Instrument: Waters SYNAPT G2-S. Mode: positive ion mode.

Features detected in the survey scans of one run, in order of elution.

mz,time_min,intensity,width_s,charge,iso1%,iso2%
355.281,12.14,6.1e2,92,-,-,-
239.090,12.14,4.2e2,63,-,-,-
286.950,12.14,3.7e2,59,-,-,-
667.822,12.14,3.0e2,44,-,-,-
313.233,12.14,2.3e2,21,-,-,-
414.267,12.19,3.2e2,56,-,-,-
846.692,12.19,3.1e2,59,-,-,-
770.845,12.19,2.9e2,51,-,-,-
509.196,12.19,2.8e2,72,-,-,-
375.213,12.27,1.7e3,211,-,-,-
631.271,12.27,4.5e2,53,-,-,-
610.188,12.27,3.7e2,36,-,-,-
426.821,12.27,3.6e2,76,-,-,-
180.101,12.27,3.4e2,69,-,-,-
174.081,12.27,3.2e2,91,-,-,-
733.541,12.27,3.1e2,40,-,-,-
412.846,12.27,3.0e2,48,-,-,-
435.164,12.27,2.5e2,36,-,-,-
172.151,12.27,2.5e2,44,-,-,-
273.131,12.27,2.5e2,56,-,-,-
373.220,12.27,2.5e2,36,-,-,-
360.360,12.27,2.3e2,36,-,-,-
719.834,12.27,2.3e2,28,-,-,-
110.061,12.27,1.8e2,33,-,-,-
180.112,12.33,5.0e2,112,-,-,-
262.179,12.33,3.6e2,56,-,-,-
329.226,12.33,3.1e2,117,-,-,-
192.137,12.33,2.8e2,71,-,-,-
756.725,12.33,2.7e2,31,-,-,-
804.652,12.33,2.6e2,23,-,-,-
663.450,12.33,2.6e2,28,-,-,-
632.112,12.33,2.6e2,33,-,-,-
136.087,12.39,6.7e2,116,-,-,-
289.068,12.39,6.5e2,128,-,-,-
168.113,12.39,4.8e2,87,-,-,-
204.125,12.39,4.6e2,60,-,-,-
789.633,12.39,4.5e2,68,-,-,-
206.128,12.39,3.8e2,72,-,-,-
168.138,12.39,3.1e2,36,-,-,-
845.709,12.39,2.5e2,36,-,-,-
177.138,12.39,2.4e2,36,-,-,-
125.107,12.47,2.1e3,232,1,10,-
138.102,12.47,1.4e3,236,-,-,-
218.108,12.47,6.3e2,69,-,-,-
130.065,12.47,6.0e2,35,-,-,-
240.003,12.47,4.0e2,56,-,-,-
565.230,12.47,3.2e2,25,-,-,-
178.158,12.47,3.0e2,56,-,-,-
182.191,12.47,3.0e2,43,-,-,-
163.086,12.47,2.6e2,99,-,-,-
136.049,12.47,2.3e2,33,-,-,-
328.885,12.47,2.3e2,48,-,-,-
204.150,12.47,2.2e2,28,-,-,-
691.487,12.52,7.8e2,36,-,-,-
260.899,12.52,5.5e2,44,-,-,-
588.803,12.52,4.3e2,52,-,-,-
103.075,12.52,4.2e2,119,-,-,-
175.122,12.52,3.5e2,44,-,-,-
202.134,12.52,3.4e2,64,-,-,-
141.983,12.52,3.0e2,40,-,-,-
639.255,12.52,2.9e2,43,-,-,-
847.700,12.52,2.4e2,31,-,-,-
820.769,12.52,2.3e2,44,-,-,-
403.360,12.52,2.3e2,36,-,-,-
175.086,12.52,2.3e2,33,-,-,-
156.080,12.52,2.1e2,61,-,-,-
166.108,12.60,5.1e2,147,-,-,-
400.216,12.60,4.1e2,99,-,-,-
165.138,12.60,3.8e2,41,-,-,-
156.042,12.60,2.8e2,44,-,-,-
656.782,12.60,1.8e2,40,-,-,-
179.063,12.66,1.4e3,245,1,15,-
377.119,12.66,8.6e2,104,-,-,-
139.123,12.66,5.8e2,216,-,-,-
520.818,12.66,5.3e2,188,-,-,-
174.102,12.66,4.7e2,116,-,-,-
190.109,12.66,4.2e2,64,-,-,-
415.149,12.66,3.8e2,33,-,-,-
162.112,12.66,3.3e2,137,-,-,-
612.175,12.66,3.2e2,69,-,-,-
386.839,12.66,2.7e2,31,-,-,-
174.127,12.74,1.2e3,248,-,-,-
761.567,12.74,1.1e3,33,1,62,-
467.203,12.74,9.2e2,25,-,-,-
354.284,12.74,6.8e2,175,-,-,-
787.589,12.74,5.7e2,20,1,60,-
192.113,12.74,4.9e2,132,-,-,-
181.095,12.74,3.8e2,33,-,-,-
270.977,12.74,3.7e2,31,-,-,-
353.208,12.74,3.4e2,115,-,-,-
173.107,12.74,3.3e2,79,-,-,-
166.086,12.74,2.6e2,25,-,-,-
771.605,12.74,2.0e2,16,-,-,-
470.806,12.74,1.7e2,25,-,-,-
483.176,12.80,8.8e2,20,-,-,-
817.670,12.80,6.9e2,48,-,-,-
125.071,12.80,5.6e2,216,-,-,-
203.129,12.80,3.7e2,79,-,-,-
789.606,12.80,3.3e2,35,-,-,-
287.147,12.80,2.7e2,44,-,-,-
849.616,12.80,2.2e2,23,-,-,-
338.284,12.80,1.9e2,31,-,-,-
787.580,12.85,8.2e2,41,-,-,-
178.133,12.85,5.5e2,43,-,-,-
745.589,12.85,4.8e2,40,-,-,-
505.166,12.85,3.5e2,64,-,-,-
126.066,12.85,3.1e2,25,-,-,-
637.245,12.85,3.1e2,68,-,-,-
621.269,12.85,3.0e2,28,-,-,-
169.133,12.85,2.3e2,31,-,-,-
725.292,12.85,1.9e2,36,-,-,-
279.092,12.93,2.0e3,268,-,-,-
139.098,12.93,9.9e2,92,-,-,-
301.162,12.93,8.3e2,60,-,-,-
148.112,12.93,6.0e2,48,-,-,-
430.242,12.93,4.3e2,64,-,-,-
123.092,12.99,1.6e3,236,-,-,-
343.171,12.99,3.1e2,56,-,-,-
191.118,12.99,2.5e2,28,-,-,-
110.071,13.07,1.5e3,188,-,-,-
111.092,13.07,1.2e3,224,-,-,-
153.113,13.07,4.4e2,56,-,-,-
187.096,13.07,4.4e2,28,-,-,-
190.133,13.07,4.3e2,112,-,-,-
127.086,13.07,3.2e2,124,-,-,-
401.141,13.07,3.0e2,32,-,-,-
587.245,13.07,3.0e2,53,-,-,-
140.082,13.07,2.8e2,28,-,-,-
187.144,13.13,9.5e2,20,-,-,-
164.127,13.13,7.3e2,23,-,-,-
107.060,13.13,6.8e2,43,-,-,-
207.123,13.13,5.7e2,16,-,-,-
220.111,13.13,5.3e2,104,-,-,-
150.977,13.13,4.4e2,216,-,-,-
376.217,13.13,4.3e2,48,-,-,-
135.091,13.13,3.9e2,112,-,-,-
151.097,13.13,3.6e2,76,-,-,-
549.190,13.13,3.1e2,109,-,-,-
688.739,13.13,2.9e2,32,-,-,-
146.980,13.21,1.8e3,33,-,-,-
189.113,13.21,9.7e2,32,-,-,-
100.112,13.21,8.8e2,28,-,-,-
290.073,13.21,8.3e2,132,-,-,-
259.916,13.21,7.1e2,23,-,-,-
463.877,13.21,6.3e2,43,-,-,-
411.860,13.21,6.2e2,35,-,-,-
395.889,13.21,5.9e2,12,-,-,-
123.941,13.21,5.9e2,40,-,-,-
341.265,13.21,5.8e2,32,-,-,-
179.118,13.21,5.5e2,44,-,-,-
355.283,13.21,5.4e2,76,-,-,-
479.841,13.21,4.8e2,28,-,-,-
138.091,13.21,4.6e2,20,-,-,-
380.896,13.21,4.4e2,56,-,-,-
675.298,13.21,4.3e2,16,-,-,-
249.047,13.21,4.2e2,68,-,-,-
124.076,13.21,4.1e2,43,-,-,-
593.217,13.21,3.9e2,64,-,-,-
403.109,13.26,1.6e3,12,-,-,-
698.767,13.26,1.2e3,12,-,-,-
139.914,13.26,1.1e3,35,-,-,-
124.923,13.26,9.9e2,15,-,-,-
562.795,13.26,9.2e2,15,-,-,-
494.808,13.26,8.7e2,12,-,-,-
819.779,13.26,8.5e2,25,-,-,-
178.122,13.26,8.4e2,24,-,-,-
206.886,13.26,8.1e2,28,-,-,-
386.841,13.26,7.3e2,12,-,-,-
454.828,13.26,7.3e2,12,-,-,-
149.082,13.26,6.8e2,33,-,-,-
381.108,13.26,6.4e2,79,-,-,-
845.692,13.26,5.7e2,71,1,61,-
818.667,13.26,5.6e2,15,-,-,-
536.793,13.26,4.9e2,28,-,-,-
297.240,13.26,4.9e2,20,-,-,-
532.845,13.26,4.7e2,52,-,-,-
845.703,13.26,4.5e2,20,1,78,-
134.096,13.26,4.4e2,15,-,-,-
606.778,13.26,4.3e2,28,-,-,-
166.097,13.32,1.5e3,65,-,-,-
271.166,13.32,9.1e2,12,-,-,-
121.040,13.32,6.6e2,24,-,-,-
125.071,13.32,5.8e2,32,-,-,-
165.102,13.32,5.2e2,69,-,-,-
120.080,13.41,6.4e2,20,-,-,-
122.964,13.46,2.1e3,16,-,-,-
108.961,13.46,2.0e3,16,-,-,-
144.992,13.46,1.9e3,28,-,-,-
130.958,13.46,1.4e3,16,-,-,-
133.063,13.46,1.3e3,25,-,-,-
154.966,13.46,7.3e2,16,-,-,-
149.952,13.46,7.0e2,16,-,-,-
105.963,13.46,5.9e2,31,-,-,-
156.890,13.54,1.7e3,16,-,-,-
213.888,13.54,1.6e3,13,-,-,-
197.917,13.54,1.4e3,16,-,-,-
225.911,13.54,1.3e3,23,-,-,-
347.813,13.60,3.2e2,28,-,-,-
202.894,13.60,3.1e2,47,-,-,-
230.890,13.68,1.8e3,31,-,-,-
